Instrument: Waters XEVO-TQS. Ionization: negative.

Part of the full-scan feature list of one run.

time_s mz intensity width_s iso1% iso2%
540 311.056 1.3e8 43 - -
540 311.248 1.3e8 43 - -
540 296.906 6.5e7 37 - -
540 296.777 5.0e7 41 - -
542 324.887 1.3e8 51 - -
542 324.823 1.3e8 49 - -
542 325.207 1.3e8 51 - -
542 325.015 1.3e8 53 - -
542 325.335 1.3e8 47 - -
542 324.759 1.3e8 45 - -
542 325.399 1.3e8 47 - -
542 325.463 1.3e8 43 - -
542 310.928 1.3e8 43 - -
542 325.655 1.3e8 14 - -
542 310.864 1.3e8 41 - -
542 310.992 1.3e8 43 - -
542 311.376 1.3e8 41 - -
542 310.800 1.3e8 43 - -
542 339.101 1.2e8 35 - -
542 168.838 1.2e8 59 - -
542 310.736 1.2e8 39 - -
542 311.568 1.2e8 14 - -
542 169.158 1.2e8 39 - -
542 168.710 1.2e8 59 - -
542 168.774 1.2e8 59 - -
542 168.646 1.1e8 59 - -
542 168.582 1.0e8 59 - -
542 311.632 9.8e7 16 - -
542 339.421 9.6e7 37 - -
542 61.699 9.4e7 16 - -
542 339.549 9.2e7 18 - -
542 339.485 8.9e7 37 - -
542 62.147 8.9e7 16 - -
542 135.667 8.6e7 41 - -
542 62.211 8.5e7 12 - -
542 135.603 8.1e7 41 - -
542 339.677 8.0e7 14 - -
542 62.275 7.3e7 12 - -
542 135.539 6.8e7 37 - -
542 339.741 6.0e7 14 - -
